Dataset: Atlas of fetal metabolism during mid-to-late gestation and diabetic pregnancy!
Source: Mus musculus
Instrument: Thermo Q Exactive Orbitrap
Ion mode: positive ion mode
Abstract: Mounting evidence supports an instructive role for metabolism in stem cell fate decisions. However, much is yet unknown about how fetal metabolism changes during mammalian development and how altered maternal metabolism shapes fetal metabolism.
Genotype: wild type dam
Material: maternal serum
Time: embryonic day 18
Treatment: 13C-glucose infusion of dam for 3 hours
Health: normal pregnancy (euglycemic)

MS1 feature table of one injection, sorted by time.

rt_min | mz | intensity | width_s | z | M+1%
17.02 | 406.8387 | 4.2e5 | 16 | - | -
17.02 | 338.8047 | 4.0e5 | 16 | - | -
17.02 | 506.7946 | 3.7e5 | 13 | - | -
17.02 | 544.7507 | 2.3e5 | 13 | - | -
17.02 | 528.7767 | 2.1e5 | 13 | - | -
17.02 | 608.7487 | 1.9e5 | 13 | - | -
17.02 | 446.7923 | 1.8e5 | 13 | - | -
17.02 | 384.7921 | 1.5e5 | 13 | - | -
17.02 | 222.9009 | 1.4e5 | 16 | - | -
17.02 | 466.7765 | 1.4e5 | 13 | - | -
17.02 | 728.6885 | 1.3e5 | 10 | - | -
17.02 | 690.7322 | 1.3e5 | 13 | - | -
17.02 | 404.7760 | 1.2e5 | 13 | - | -
17.02 | 164.8971 | 1.2e5 | 16 | - | -
17.02 | 508.7927 | 1.2e5 | 10 | - | -
17.02 | 482.7502 | 1.1e5 | 13 | - | -
17.02 | 340.8029 | 1.1e5 | 16 | - | -
17.02 | 546.7483 | 9.0e4 | 13 | - | -
17.02 | 408.8364 | 8.8e4 | 13 | - | -
17.02 | 220.8631 | 6.1e4 | 13 | - | -
17.02 | 666.6877 | 5.9e4 | 10 | - | -
17.02 | 300.8489 | 5.8e4 | 19 | - | -
17.02 | 828.6441 | 5.8e4 | 13 | - | -
17.02 | 176.8970 | 5.3e4 | 13 | - | -
17.02 | 766.6420 | 5.0e4 | 13 | - | -
17.02 | 504.7321 | 4.4e4 | 13 | - | -
17.02 | 264.8528 | 3.9e4 | 13 | - | -
17.02 | 286.8345 | 3.6e4 | 13 | - | -
17.07 | 362.8102 | 3.9e5 | 16 | - | -
17.07 | 79.9901 | 2.9e5 | 23 | - | -
17.07 | 354.7783 | 2.8e5 | 16 | - | -
17.07 | 560.7243 | 2.5e5 | 16 | - | -
17.07 | 644.7065 | 2.5e5 | 13 | - | -
17.07 | 462.7662 | 2.5e5 | 16 | - | -
17.07 | 722.6800 | 1.9e5 | 13 | - | -
17.07 | 424.8104 | 1.8e5 | 13 | - | -
17.07 | 524.7668 | 1.7e5 | 16 | - | -
17.07 | 400.7662 | 1.6e5 | 16 | - | -
17.07 | 744.6618 | 1.4e5 | 13 | - | -
17.07 | 706.7060 | 1.4e5 | 13 | - | -
17.07 | 94.9540 | 1.1e5 | 16 | - | -
17.07 | 356.7763 | 1.0e5 | 13 | - | -
17.07 | 562.7223 | 1.0e5 | 13 | - | -
17.07 | 420.7501 | 9.0e4 | 20 | - | -
17.07 | 436.7236 | 7.1e4 | 13 | - | -
17.07 | 302.8084 | 6.5e4 | 13 | - | -
17.07 | 746.6611 | 6.4e4 | 10 | - | -
17.07 | 844.6171 | 6.0e4 | 13 | - | -
17.07 | 626.7216 | 5.8e4 | 13 | - | -
17.07 | 240.8853 | 5.6e4 | 26 | - | -
17.07 | 708.7048 | 5.6e4 | 13 | - | -
17.07 | 582.7059 | 5.6e4 | 16 | - | -
17.07 | 364.8083 | 5.4e4 | 10 | - | -
17.07 | 944.5730 | 4.7e4 | 13 | - | -
17.07 | 160.9064 | 4.2e4 | 19 | - | -
17.07 | 682.6612 | 4.2e4 | 16 | - | -
17.07 | 782.6170 | 3.7e4 | 16 | - | -
17.07 | 160.9102 | 3.6e4 | 13 | - | -
17.07 | 726.6791 | 3.6e4 | 16 | - | -
17.07 | 664.6771 | 3.5e4 | 13 | - | -
17.07 | 198.8979 | 3.4e4 | 20 | - | -
17.07 | 81.9882 | 3.3e4 | 20 | - | -
17.07 | 784.6147 | 2.9e4 | 13 | - | -
17.07 | 351.0978 | 2.9e4 | 16 | - | -
17.07 | 946.5702 | 2.7e4 | 16 | - | -
17.13 | 414.7422 | 3.3e5 | 16 | - | -
17.13 | 478.7404 | 3.0e5 | 16 | - | -
17.13 | 660.6800 | 2.8e5 | 13 | - | -
17.13 | 176.8498 | 2.7e5 | 16 | - | -
17.13 | 176.8666 | 2.4e5 | 16 | - | -
17.13 | 540.7405 | 2.3e5 | 16 | - | -
17.13 | 176.9365 | 2.2e5 | 16 | - | -
17.13 | 176.8116 | 2.1e5 | 16 | - | -
17.13 | 370.7524 | 2.1e5 | 16 | - | -
17.13 | 576.6981 | 2.0e5 | 16 | - | -
17.13 | 240.8729 | 1.8e5 | 20 | - | -
17.13 | 738.6538 | 1.7e5 | 13 | - | -
17.13 | 176.8828 | 1.5e5 | 16 | - | -
17.13 | 416.7402 | 1.5e5 | 16 | - | -
17.13 | 176.8684 | 1.5e5 | 20 | - | -
17.13 | 94.9051 | 1.4e5 | 23 | - | -
17.13 | 760.6359 | 1.3e5 | 13 | 1 | 16
17.13 | 94.9195 | 1.3e5 | 16 | - | -
17.13 | 662.6784 | 1.2e5 | 13 | - | -
17.13 | 176.9388 | 1.1e5 | 16 | - | -
17.13 | 280.8267 | 1.1e5 | 16 | - | -
17.13 | 578.6962 | 1.0e5 | 13 | - | -
17.13 | 380.7821 | 9.3e4 | 16 | - | -
17.13 | 498.7242 | 8.7e4 | 13 | - | -
17.13 | 822.6367 | 8.7e4 | 13 | - | -
17.13 | 724.6785 | 8.7e4 | 13 | - | -
17.13 | 372.7504 | 8.4e4 | 16 | - | -
17.13 | 642.6955 | 8.2e4 | 13 | - | -
17.13 | 176.8646 | 7.8e4 | 20 | - | -
17.13 | 318.7821 | 7.7e4 | 16 | - | -
17.13 | 94.9391 | 7.2e4 | 23 | - | -
17.13 | 514.6983 | 6.9e4 | 13 | - | -
17.13 | 176.8851 | 6.6e4 | 16 | - | -
17.13 | 98.9260 | 6.5e4 | 16 | - | -
17.13 | 94.9330 | 6.4e4 | 16 | - | -
17.13 | 824.6352 | 6.4e4 | 13 | - | -
17.13 | 94.9266 | 6.3e4 | 17 | - | -
17.13 | 178.8476 | 6.2e4 | 13 | - | -
17.13 | 198.9221 | 5.8e4 | 34 | - | -
17.13 | 598.6801 | 5.8e4 | 13 | - | -
17.13 | 176.9062 | 5.8e4 | 20 | - | -
17.13 | 342.8261 | 5.5e4 | 16 | - | -
17.13 | 236.8372 | 5.4e4 | 16 | - | -
17.13 | 442.7828 | 5.3e4 | 13 | - | -
17.13 | 178.8087 | 5.1e4 | 16 | - | -
17.13 | 542.7388 | 5.0e4 | 13 | - | -
17.13 | 798.5919 | 4.8e4 | 10 | - | -
17.13 | 176.8922 | 4.7e4 | 13 | - | -
17.13 | 862.5908 | 4.6e4 | 13 | - | -
17.13 | 452.6973 | 4.5e4 | 13 | - | -
17.13 | 614.6535 | 4.4e4 | 13 | - | -
17.13 | 232.0395 | 3.9e4 | 37 | - | -
17.13 | 680.6520 | 3.5e4 | 13 | - | -
17.13 | 516.6961 | 3.3e4 | 13 | - | -
17.13 | 422.7477 | 3.3e4 | 16 | - | -
17.13 | 580.6947 | 3.2e4 | 10 | - | -
17.13 | 960.5459 | 3.1e4 | 10 | - | -
17.13 | 698.6347 | 2.6e4 | 16 | - | -
17.13 | 780.6071 | 2.5e4 | 13 | - | -
17.13 | 418.7383 | 2.3e4 | 13 | - | -
17.13 | 898.5464 | 2.2e4 | 13 | - | -
17.13 | 216.9086 | 2.1e4 | 27 | - | -
17.18 | 676.6537 | 1.9e5 | 16 | - | -
17.18 | 176.8141 | 1.6e5 | 17 | - | -
17.18 | 740.6524 | 1.2e5 | 13 | 1 | 22
17.18 | 288.0056 | 1.2e5 | 30 | - | -
17.18 | 678.6521 | 1.1e5 | 16 | - | -
17.18 | 776.6098 | 9.3e4 | 13 | - | -
17.18 | 838.6099 | 8.9e4 | 13 | - | -
17.18 | 876.5657 | 6.5e4 | 13 | - | -
17.18 | 840.6086 | 6.0e4 | 13 | - | -
17.18 | 277.0937 | 5.8e4 | 40 | - | -
17.18 | 778.6081 | 5.8e4 | 13 | - | -
17.18 | 480.7381 | 5.4e4 | 13 | - | -
17.18 | 178.8998 | 5.3e4 | 23 | - | -
17.18 | 176.8621 | 4.8e4 | 16 | - | -
17.18 | 878.5649 | 4.4e4 | 17 | - | -
17.18 | 254.8642 | 3.1e4 | 23 | - | -
17.18 | 842.6079 | 2.6e4 | 13 | - | -
17.24 | 143.9263 | 1.1e5 | 20 | - | -
17.24 | 176.8470 | 9.6e4 | 17 | - | -
17.24 | 243.9797 | 9.1e4 | 30 | - | -
17.24 | 199.8926 | 5.2e4 | 20 | - | -
17.24 | 172.9189 | 3.6e4 | 30 | - | -
17.24 | 256.8594 | 2.8e4 | 20 | - | -
17.24 | 421.1716 | 2.0e4 | 27 | - | -
17.24 | 174.8953 | 1.7e4 | 17 | - | -
17.24 | 145.9243 | 1.3e4 | 14 | - | -
17.29 | 89.0688 | 8.6e4 | 24 | - | -
17.29 | 144.9817 | 1.7e4 | 192 | - | -
17.47 | 488.7584 | 8.1e3 | 14 | - | -
17.47 | 118.1202 | 6.6e3 | 32 | - | -
17.53 | 212.0598 | 2.4e4 | 14 | - | -
17.53 | 218.1023 | 1.0e4 | 25 | - | -
17.53 | 226.9100 | 8.3e3 | 18 | - | -
17.53 | 650.7135 | 8.3e3 | 14 | - | -
17.53 | 472.7843 | 7.9e3 | 18 | - | -
17.53 | 428.7956 | 7.8e3 | 14 | - | -
17.53 | 550.7581 | 7.2e3 | 14 | - | -
17.53 | 308.8551 | 6.6e3 | 18 | - | -
17.53 | 212.0734 | 6.4e3 | 18 | - | -
17.58 | 372.8286 | 1.8e4 | 21 | - | -
17.58 | 356.8546 | 1.2e4 | 29 | - | -
17.58 | 612.7584 | 1.1e4 | 21 | - | -
17.58 | 320.8356 | 1.0e4 | 18 | - | -
17.58 | 268.9013 | 9.1e3 | 36 | - | -
17.58 | 490.8210 | 7.4e3 | 14 | - | -
17.58 | 512.8031 | 6.9e3 | 14 | - | -
17.58 | 223.9113 | 6.1e3 | 14 | - | -
17.58 | 592.7746 | 6.1e3 | 14 | - | -
17.58 | 344.8533 | 6.1e3 | 14 | - | -
17.58 | 118.0725 | 5.4e3 | 311 | - | -
17.58 | 368.8181 | 5.3e3 | 14 | - | -
17.58 | 108.0808 | 4.4e3 | 32 | - | -
17.65 | 208.9382 | 3.3e4 | 21 | - | -
17.65 | 290.8831 | 2.4e4 | 40 | - | -
17.65 | 152.9719 | 2.0e4 | 29 | - | -
17.65 | 238.8904 | 1.6e4 | 25 | - | -
17.65 | 274.9094 | 1.3e4 | 58 | - | -
17.65 | 192.9644 | 1.3e4 | 29 | - | -
17.65 | 574.8028 | 1.3e4 | 25 | - | -
17.65 | 434.8288 | 7.0e3 | 18 | - | -
17.65 | 596.7849 | 7.0e3 | 18 | - | -
17.65 | 304.8616 | 6.4e3 | 21 | - | -
17.65 | 516.8414 | 6.3e3 | 18 | - | -
17.65 | 258.9356 | 6.2e3 | 14 | - | -
17.65 | 412.8214 | 5.8e3 | 21 | - | -
17.65 | 282.8798 | 4.9e3 | 14 | - | -
17.65 | 84.0448 | 4.6e3 | 40 | - | -
17.65 | 204.0859 | 3.4e3 | 47 | - | -
17.71 | 328.8646 | 3.3e4 | 29 | - | -
17.71 | 156.9450 | 2.6e4 | 47 | - | -
17.71 | 350.8466 | 2.3e4 | 32 | - | -
17.71 | 412.8467 | 1.4e4 | 29 | - | -
17.71 | 196.8774 | 1.4e4 | 29 | - | -
17.71 | 200.9349 | 9.4e3 | 36 | - | -
17.71 | 316.8675 | 8.0e3 | 29 | - | -
17.71 | 390.8644 | 6.6e3 | 25 | - | -
17.71 | 244.9242 | 6.5e3 | 40 | - | -
17.71 | 340.8809 | 5.9e3 | 29 | - | -
17.71 | 258.8515 | 5.9e3 | 25 | - | -
17.71 | 163.0530 | 5.4e3 | 189 | - | -
17.71 | 117.0910 | 4.6e3 | 86 | - | -
17.71 | 496.8292 | 4.4e3 | 15 | - | -
17.71 | 183.1375 | 4.3e3 | 61 | - | -
17.71 | 125.0960 | 3.6e3 | 36 | - | -
17.77 | 312.8907 | 2.6e4 | 47 | - | -
17.77 | 222.9166 | 2.3e4 | 39 | - | -
17.77 | 334.8727 | 1.7e4 | 43 | - | -
17.77 | 228.9091 | 1.1e4 | 58 | - | -
17.77 | 396.8727 | 1.1e4 | 47 | - | -
17.77 | 394.8446 | 1.1e4 | 47 | - | -
17.77 | 211.9565 | 1.0e4 | 76 | - | -
17.77 | 500.8677 | 9.5e3 | 36 | - | -
17.77 | 558.8287 | 8.2e3 | 33 | - | -
17.77 | 278.9112 | 8.0e3 | 68 | - | -
17.77 | 196.9374 | 7.2e3 | 47 | - | -
17.77 | 374.8906 | 6.8e3 | 40 | - | -
17.77 | 202.8853 | 6.4e3 | 58 | - | -
17.77 | 212.9402 | 6.2e3 | 86 | - | -
17.77 | 542.8546 | 6.0e3 | 25 | - | -
17.77 | 418.8549 | 5.5e3 | 25 | - | -
17.77 | 344.8822 | 5.3e3 | 29 | - | -
17.77 | 144.8804 | 5.2e3 | 22 | - | -
17.77 | 191.1272 | 5.0e3 | 65 | - | -
17.77 | 101.0711 | 4.6e3 | 50 | - | -
17.77 | 322.8752 | 4.3e3 | 25 | - | -
17.83 | 250.8907 | 5.3e4 | 47 | - | -
17.83 | 142.0261 | 2.3e4 | 122 | - | -
17.83 | 272.0319 | 1.6e4 | 76 | - | -
17.83 | 290.9089 | 1.2e4 | 36 | - | -
17.83 | 234.9221 | 1.1e4 | 54 | - | -
17.83 | 318.8992 | 8.9e3 | 111 | - | -
17.83 | 266.9060 | 8.1e3 | 54 | - | -
17.83 | 300.8938 | 7.1e3 | 68 | - | -
17.83 | 235.9560 | 6.7e3 | 189 | - | -
17.83 | 242.8774 | 6.6e3 | 54 | - | -
17.83 | 322.9012 | 5.7e3 | 76 | - | -
17.83 | 382.8404 | 5.1e3 | 25 | - | -
17.83 | 239.1482 | 4.2e3 | 72 | - | -
17.83 | 252.8890 | 3.9e3 | 25 | - | -
17.89 | 158.9216 | 1.7e4 | 83 | - | -
17.89 | 218.0417 | 1.4e4 | 101 | - | -
17.89 | 144.0651 | 1.3e4 | 57 | - | -
17.89 | 454.8119 | 7.9e3 | 68 | - | -
17.89 | 228.0059 | 7.5e3 | 69 | - | -
17.89 | 356.0138 | 5.8e3 | 68 | - | -
17.89 | 312.0243 | 5.4e3 | 43 | - | -
17.89 | 182.9485 | 5.2e3 | 40 | - | -
17.89 | 560.7751 | 4.3e3 | 33 | - | -
17.95 | 140.9711 | 3.7e4 | 303 | - | -
17.95 | 180.9034 | 2.2e4 | 76 | - | -
17.95 | 484.8934 | 8.0e3 | 143 | - | -
17.95 | 226.9035 | 5.7e3 | 108 | - | -
17.95 | 460.8186 | 5.1e3 | 68 | - | -
17.95 | 171.0887 | 4.8e3 | 40 | - | -
18.01 | 296.9168 | 1.7e4 | 125 | - | -
18.01 | 180.9635 | 9.6e3 | 262 | - | -
18.01 | 220.8956 | 8.1e3 | 61 | - | -
18.01 | 478.8291 | 4.7e3 | 58 | - | -
18.01 | 204.9224 | 4.2e3 | 22 | - | -
18.07 | 168.9455 | 1.1e5 | 164 | - | -
18.07 | 206.9429 | 1.5e4 | 193 | - | -
18.07 | 312.8988 | 1.3e4 | 129 | - | -
18.07 | 212.0527 | 1.0e4 | 68 | - | -
18.07 | 290.9169 | 8.7e3 | 104 | - | -
18.07 | 225.1221 | 3.6e3 | 25 | - | -
18.13 | 128.9533 | 1.8e5 | 321 | - | -
18.13 | 212.1290 | 3.1e4 | 43 | - | -
18.13 | 356.8881 | 1.4e4 | 90 | - | -
18.13 | 274.9351 | 1.1e4 | 154 | - | -
18.13 | 184.9608 | 1.0e4 | 300 | - | -
18.13 | 128.0704 | 7.9e3 | 328 | - | -
18.13 | 358.9169 | 6.5e3 | 104 | - | -
18.13 | 544.8016 | 6.3e3 | 139 | - | -
18.13 | 380.8977 | 5.9e3 | 192 | - | -
18.13 | 400.8541 | 4.3e3 | 50 | - | -
18.13 | 177.0854 | 4.1e3 | 43 | - | -
18.19 | 212.1752 | 3.5e4 | 71 | - | -
18.19 | 234.9169 | 2.8e4 | 136 | - | -
18.19 | 198.1117 | 3.9e3 | 32 | - | -
18.31 | 378.8723 | 1.7e4 | 300 | - | -
18.31 | 250.9323 | 8.4e3 | 220 | - | -
18.31 | 522.8209 | 6.4e3 | 224 | - | -
18.31 | 212.0654 | 6.3e3 | 25 | - | -
18.31 | 538.7954 | 4.8e3 | 54 | - | -
18.31 | 528.8265 | 4.8e3 | 65 | - | -
18.31 | 150.0262 | 4.4e3 | 192 | - | -
18.37 | 438.8376 | 1.9e4 | 252 | - | -
18.37 | 390.8755 | 1.5e4 | 206 | - | -
18.37 | 434.8654 | 1.4e4 | 259 | - | -
18.37 | 468.8526 | 6.2e3 | 181 | - | -
18.37 | 236.9975 | 5.4e3 | 258 | - | -
18.37 | 300.9091 | 5.0e3 | 86 | - | -
18.43 | 212.1257 | 3.1e4 | 40 | - | -
18.49 | 212.0119 | 3.4e4 | 58 | - | -
18.49 | 228.9501 | 1.3e4 | 303 | - | -
18.49 | 367.9099 | 9.5e3 | 300 | - | -
18.49 | 462.8551 | 6.7e3 | 276 | - | -
18.49 | 328.9086 | 5.9e3 | 189 | - | -
18.49 | 284.9191 | 5.3e3 | 132 | - | -
18.49 | 118.0522 | 5.3e3 | 61 | - | -
18.49 | 540.8293 | 5.0e3 | 118 | - | -
18.49 | 220.1768 | 4.4e3 | 72 | - | -
18.49 | 197.1528 | 4.2e3 | 72 | - | -
18.49 | 180.1013 | 4.2e3 | 54 | - | -
18.49 | 268.1028 | 4.1e3 | 29 | - | -
18.49 | 150.1201 | 3.8e3 | 50 | - | -
18.49 | 186.0449 | 3.6e3 | 36 | - | -
18.49 | 91.0539 | 3.5e3 | 43 | - | -
18.55 | 218.9479 | 2.8e4 | 303 | - | -
18.55 | 289.9328 | 1.5e4 | 297 | - | -
18.55 | 406.8858 | 1.3e4 | 293 | - | -
18.55 | 262.9371 | 1.1e4 | 300 | - | -
18.55 | 186.9113 | 8.4e3 | 157 | - | -
18.55 | 277.1980 | 7.0e3 | 241 | - | -
18.55 | 136.1046 | 4.8e3 | 72 | - | -
18.55 | 198.1230 | 4.1e3 | 101 | - | -
18.61 | 142.9477 | 4.4e4 | 306 | - | -
18.61 | 164.9295 | 2.8e4 | 306 | - | -
18.61 | 191.1099 | 6.3e3 | 311 | - | -
18.61 | 89.0712 | 5.5e3 | 314 | - | -
18.67 | 212.0149 | 2.5e4 | 18 | - | -
18.67 | 212.1366 | 1.0e4 | 58 | - | -
18.67 | 242.9060 | 5.4e3 | 206 | - | -
18.67 | 210.0713 | 4.8e3 | 129 | - | -
18.67 | 143.0699 | 4.4e3 | 83 | - | -
18.73 | 422.8623 | 1.8e4 | 307 | - | -
18.73 | 524.8552 | 7.4e3 | 289 | - | -
18.73 | 148.0963 | 6.3e3 | 321 | - | -
18.73 | 244.9323 | 5.2e3 | 25 | - | -
18.73 | 116.1070 | 4.5e3 | 90 | - | -
18.73 | 124.0391 | 4.3e3 | 97 | - | -
18.79 | 212.0745 | 9.2e3 | 58 | - | -
18.85 | 458.8838 | 9.4e3 | 289 | - | -
18.85 | 110.0601 | 4.1e3 | 32 | - | -
18.85 | 99.0555 | 4.1e3 | 65 | - | -
18.85 | 164.1358 | 4.0e3 | 90 | - | -
18.85 | 155.1425 | 3.5e3 | 68 | - | -
18.91 | 288.1946 | 4.3e3 | 39 | - | -
18.91 | 198.1485 | 3.8e3 | 50 | - | -
18.91 | 211.0669 | 3.7e3 | 25 | - | -
18.97 | 175.1184 | 1.8e4 | 203 | - | -
18.97 | 299.9557 | 4.4e3 | 61 | - | -
19.03 | 340.9143 | 3.0e4 | 296 | - | -
19.03 | 362.8962 | 1.6e4 | 300 | - | -
19.03 | 306.9271 | 8.7e3 | 293 | - | -
19.03 | 440.8732 | 7.1e3 | 285 | - | -
19.03 | 117.1386 | 4.9e3 | 182 | - | -
19.03 | 394.8729 | 4.5e3 | 76 | - | -
19.09 | 212.0807 | 1.2e4 | 111 | - | -
19.09 | 212.1204 | 6.7e3 | 43 | - | -
19.09 | 476.8501 | 5.8e3 | 250 | - | -
19.09 | 101.0711 | 5.2e3 | 128 | - | -
19.09 | 191.1271 | 4.3e3 | 145 | - | -
19.09 | 297.9247 | 4.1e3 | 54 | - | -
19.09 | 187.1072 | 4.1e3 | 29 | - | -
19.15 | 118.1202 | 6.1e3 | 61 | - | -
19.21 | 552.8334 | 6.5e3 | 282 | - | -
19.21 | 240.9177 | 4.3e3 | 118 | - | -
19.21 | 122.0963 | 4.2e3 | 72 | - | -
19.21 | 221.9787 | 3.8e3 | 18 | - | -
19.27 | 136.0423 | 5.3e3 | 139 | - | -
19.33 | 212.0695 | 6.9e3 | 39 | - | -
19.33 | 238.1790 | 5.4e3 | 185 | - | -
19.33 | 362.0216 | 5.3e3 | 175 | - | -
19.33 | 225.1221 | 4.5e3 | 92 | - | -
19.33 | 136.1046 | 3.9e3 | 32 | - | -
19.33 | 193.1428 | 3.8e3 | 25 | - | -
19.38 | 212.1760 | 3.9e4 | 57 | - | -
19.38 | 212.1359 | 1.1e4 | 28 | - | -
19.38 | 384.9038 | 1.0e4 | 293 | - | -
19.38 | 221.0162 | 9.0e3 | 286 | - | -
19.38 | 102.0131 | 7.9e3 | 314 | - | -
19.38 | 376.8902 | 4.1e3 | 28 | - | -
19.38 | 188.1642 | 4.0e3 | 28 | - | -
19.45 | 126.0523 | 1.7e4 | 285 | - | -
19.45 | 536.8606 | 1.2e4 | 281 | - | -
19.45 | 144.0425 | 7.0e3 | 314 | - | -
19.45 | 147.0759 | 6.9e3 | 314 | - | -
19.45 | 203.0521 | 6.2e3 | 271 | - | -
19.45 | 202.1065 | 6.2e3 | 318 | - | -
19.45 | 690.7932 | 5.7e3 | 224 | - | -
19.45 | 188.0913 | 5.4e3 | 136 | - | -
19.45 | 178.9556 | 5.0e3 | 254 | - | -
19.45 | 100.0395 | 4.2e3 | 68 | - | -
19.50 | 212.0608 | 3.8e4 | 146 | - | -
19.50 | 202.0679 | 2.4e4 | 258 | - | -
19.50 | 405.1978 | 5.9e3 | 244 | - | -
19.50 | 161.0496 | 4.8e3 | 202 | - | -
19.50 | 180.1012 | 4.3e3 | 28 | - | -
19.50 | 216.1589 | 4.3e3 | 39 | - | -
19.56 | 173.0804 | 6.8e3 | 321 | - | -
19.56 | 206.1018 | 4.7e3 | 43 | - | -
19.56 | 244.9321 | 4.5e3 | 57 | - | -
